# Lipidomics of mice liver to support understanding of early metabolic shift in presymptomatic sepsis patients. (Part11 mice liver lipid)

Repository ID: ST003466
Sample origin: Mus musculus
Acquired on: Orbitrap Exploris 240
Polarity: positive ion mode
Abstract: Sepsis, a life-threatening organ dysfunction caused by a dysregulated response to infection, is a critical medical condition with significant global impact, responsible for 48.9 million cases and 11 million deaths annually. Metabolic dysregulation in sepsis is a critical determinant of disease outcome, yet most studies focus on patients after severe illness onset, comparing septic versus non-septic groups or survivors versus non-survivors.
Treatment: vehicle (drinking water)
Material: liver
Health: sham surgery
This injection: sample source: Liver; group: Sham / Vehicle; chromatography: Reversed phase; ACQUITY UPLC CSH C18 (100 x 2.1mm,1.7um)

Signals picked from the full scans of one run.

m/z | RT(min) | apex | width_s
822.147 | 4.03 | 2.2e5 | 5
558.405 | 4.03 | 2.1e5 | 3
760.256 | 4.03 | 1.8e5 | 3
669.154 | 4.03 | 1.6e5 | 4
709.148 | 4.03 | 1.6e5 | 4
836.544 | 4.05 | 1.5e6 | 5
819.517 | 4.05 | 2.5e5 | 5
841.499 | 4.05 | 2.4e5 | 5
398.399 | 4.06 | 1.7e5 | 4
852.230 | 4.08 | 1.8e5 | 4
595.137 | 4.10 | 4.1e5 | 4
606.476 | 4.10 | 2.8e5 | 4
297.279 | 4.10 | 2.0e5 | 4
505.087 | 4.10 | 1.6e5 | 5
814.559 | 4.10 | 1.4e5 | 9
667.177 | 4.11 | 1.5e6 | 5
730.245 | 4.11 | 4.1e5 | 5
312.326 | 4.11 | 4.1e5 | 3
723.143 | 4.11 | 1.8e5 | 4
783.592 | 4.12 | 2.0e5 | 4
299.062 | 4.14 | 1.6e5 | 5
624.255 | 4.15 | 1.2e6 | 4
638.271 | 4.15 | 2.0e5 | 4
503.108 | 4.15 | 1.9e5 | 4
503.887 | 4.17 | 1.4e6 | 5
1006.769 | 4.17 | 3.4e5 | 4
336.260 | 4.17 | 1.8e5 | 4
822.147 | 4.18 | 2.1e5 | 4
642.211 | 4.19 | 2.7e5 | 4
730.245 | 4.26 | 2.6e5 | 5
838.559 | 4.26 | 1.5e5 | 11
670.468 | 4.34 | 4.2e5 | 5
822.565 | 4.34 | 2.0e5 | 7
818.241 | 4.34 | 1.8e5 | 7
791.212 | 4.35 | 9.9e5 | 7
726.531 | 4.35 | 5.6e5 | 5
793.210 | 4.35 | 4.1e5 | 7
698.498 | 4.35 | 2.4e5 | 5
822.147 | 4.35 | 2.3e5 | 6
576.465 | 4.35 | 1.8e5 | 5
790.212 | 4.38 | 1.3e6 | 7
792.211 | 4.38 | 7.6e5 | 7
794.209 | 4.38 | 1.9e5 | 7
727.143 | 4.38 | 1.5e5 | 7
783.110 | 4.39 | 3.6e5 | 5
804.227 | 4.39 | 3.1e5 | 6
805.228 | 4.39 | 2.7e5 | 6
817.945 | 4.39 | 1.4e5 | 11
667.177 | 4.40 | 2.4e5 | 7
1006.771 | 4.40 | 1.5e5 | 5
503.887 | 4.41 | 4.6e5 | 5
668.177 | 4.41 | 1.7e5 | 6
496.472 | 4.41 | 1.7e5 | 5
788.543 | 4.42 | 2.8e5 | 5
371.101 | 4.45 | 1.1e6 | 5
445.120 | 4.46 | 4.5e5 | 5
580.228 | 4.46 | 3.5e5 | 5
843.600 | 4.49 | 7.2e5 | 5
422.399 | 4.49 | 5.7e5 | 5
857.615 | 4.49 | 5.1e5 | 5
620.492 | 4.49 | 2.5e5 | 5
842.578 | 4.49 | 2.4e5 | 5
806.507 | 4.49 | 2.0e5 | 5
828.566 | 4.49 | 1.9e5 | 5
376.313 | 4.53 | 9.7e5 | 5
852.554 | 4.53 | 2.2e5 | 6
412.306 | 4.53 | 1.8e5 | 5
751.619 | 4.54 | 1.0e6 | 5
640.195 | 4.54 | 6.7e5 | 5
823.605 | 4.54 | 3.5e5 | 5
501.390 | 4.54 | 1.6e5 | 5
595.137 | 4.56 | 9.6e5 | 5
297.082 | 4.56 | 1.7e5 | 5
299.062 | 4.56 | 1.5e5 | 5
778.538 | 4.58 | 2.5e5 | 6
554.442 | 4.59 | 1.5e6 | 5
658.439 | 4.59 | 2.7e5 | 4
585.349 | 4.59 | 1.6e5 | 4
900.560 | 4.67 | 2.9e5 | 5
801.158 | 4.72 | 1.1e6 | 5
445.120 | 4.72 | 1.1e6 | 7
745.192 | 4.73 | 7.3e5 | 5
848.271 | 4.73 | 5.0e5 | 8
371.102 | 4.74 | 1.3e6 | 5
355.070 | 4.74 | 1.2e6 | 5
227.450 | 4.74 | 8.6e5 | 3
429.089 | 4.74 | 7.7e5 | 4
519.139 | 4.74 | 4.9e5 | 7
282.905 | 4.74 | 4.6e5 | 105
803.244 | 4.75 | 1.7e6 | 5
790.247 | 4.75 | 1.7e6 | 4
778.156 | 4.75 | 1.4e6 | 5
778.324 | 4.75 | 1.4e6 | 5
268.978 | 4.75 | 8.0e5 | 5
817.260 | 4.75 | 7.0e5 | 6
297.082 | 4.75 | 6.0e5 | 4
300.145 | 4.75 | 5.9e5 | 127
288.922 | 4.75 | 5.5e5 | 92
299.062 | 4.77 | 1.1e6 | 5
359.028 | 4.77 | 9.1e5 | 5
698.499 | 4.78 | 1.3e6 | 4
702.214 | 4.78 | 5.3e5 | 5
214.918 | 4.81 | 3.3e5 | 52
713.519 | 4.81 | 2.4e5 | 2
778.537 | 4.82 | 6.3e5 | 5
220.935 | 4.82 | 1.9e5 | 51
838.559 | 4.83 | 9.4e5 | 7
856.305 | 4.83 | 2.1e5 | 6
612.163 | 4.83 | 1.6e5 | 13
552.197 | 4.84 | 1.2e6 | 5
446.121 | 4.84 | 1.7e5 | 6
843.514 | 4.84 | 1.6e5 | 4
751.619 | 4.85 | 8.0e5 | 5
376.313 | 4.85 | 4.9e5 | 7
554.196 | 4.85 | 4.0e5 | 5
790.211 | 4.91 | 1.7e6 | 5
783.110 | 4.91 | 4.1e5 | 5
745.154 | 4.91 | 3.4e5 | 5
805.222 | 4.91 | 2.0e5 | 5
804.226 | 4.93 | 2.3e5 | 5
696.483 | 4.94 | 1.6e5 | 5
836.199 | 4.95 | 3.7e5 | 6
752.547 | 4.95 | 1.5e5 | 5
430.653 | 4.96 | 1.6e5 | 6
645.476 | 4.97 | 3.4e5 | 7
754.538 | 5.00 | 1.4e6 | 7
519.139 | 5.00 | 2.5e5 | 5
878.569 | 5.03 | 1.1e6 | 6
786.507 | 5.03 | 3.5e5 | 6
429.373 | 5.08 | 4.9e5 | 5
469.365 | 5.09 | 4.2e5 | 5
448.391 | 5.09 | 1.9e5 | 5
772.549 | 5.11 | 2.2e5 | 5
590.481 | 5.12 | 1.7e5 | 6
535.170 | 5.15 | 1.5e5 | 6
900.559 | 5.17 | 3.9e5 | 6
788.544 | 5.19 | 5.4e5 | 6
678.532 | 5.22 | 2.0e5 | 7
686.182 | 5.25 | 7.7e5 | 5
687.183 | 5.25 | 5.6e5 | 5
802.536 | 5.25 | 3.5e5 | 7
669.155 | 5.25 | 2.9e5 | 5
714.214 | 5.25 | 2.0e5 | 5
645.475 | 5.26 | 1.7e5 | 5
804.226 | 5.28 | 9.2e5 | 6
783.110 | 5.28 | 7.8e5 | 5
767.135 | 5.28 | 6.4e5 | 5
818.241 | 5.28 | 4.1e5 | 6
701.559 | 5.30 | 2.5e5 | 7
462.147 | 5.32 | 5.4e5 | 7
445.120 | 5.32 | 3.8e5 | 9
612.200 | 5.32 | 1.9e5 | 7
773.532 | 5.32 | 1.7e5 | 5
790.557 | 5.34 | 3.0e5 | 7
836.523 | 5.34 | 1.6e5 | 5
846.460 | 5.34 | 1.5e5 | 7
830.494 | 5.35 | 2.4e5 | 7
826.535 | 5.36 | 2.6e5 | 11
426.431 | 5.36 | 1.8e5 | 5
792.556 | 5.38 | 1.7e5 | 9
704.520 | 5.38 | 1.5e5 | 34
762.507 | 5.39 | 3.7e5 | 7
726.305 | 5.39 | 2.4e5 | 5
968.259 | 5.39 | 1.5e5 | 6
912.197 | 5.40 | 5.7e5 | 6
684.454 | 5.40 | 3.6e5 | 5
712.291 | 5.40 | 2.3e5 | 5
691.172 | 5.40 | 2.2e5 | 4
355.070 | 5.40 | 1.8e5 | 5
698.274 | 5.41 | 1.3e6 | 5
593.158 | 5.41 | 8.3e5 | 5
941.229 | 5.41 | 2.2e5 | 5
611.365 | 5.41 | 2.2e5 | 5
940.229 | 5.41 | 2.1e5 | 5
780.230 | 5.42 | 1.7e5 | 6
716.229 | 5.45 | 2.8e5 | 5
557.457 | 5.49 | 3.8e5 | 5
630.546 | 5.49 | 3.2e5 | 6
880.584 | 5.49 | 2.7e5 | 7
419.314 | 5.49 | 1.5e5 | 9
837.620 | 5.50 | 2.6e5 | 6
859.533 | 5.51 | 1.0e6 | 6
881.515 | 5.51 | 7.8e5 | 6
599.504 | 5.51 | 6.8e5 | 6
897.481 | 5.51 | 4.9e5 | 6
903.497 | 5.51 | 2.1e5 | 6
754.538 | 5.52 | 1.6e6 | 7
790.212 | 5.53 | 1.1e6 | 5
762.180 | 5.53 | 1.1e6 | 6
517.903 | 5.53 | 6.0e5 | 5
818.241 | 5.53 | 3.9e5 | 5
804.225 | 5.53 | 3.4e5 | 5
767.136 | 5.53 | 2.3e5 | 6
965.467 | 5.53 | 1.9e5 | 6
783.110 | 5.55 | 2.0e5 | 6
784.110 | 5.55 | 1.7e5 | 5
768.555 | 5.61 | 4.6e5 | 8
738.507 | 5.61 | 4.0e5 | 6
933.694 | 5.61 | 1.6e5 | 11
719.288 | 5.64 | 1.8e5 | 5
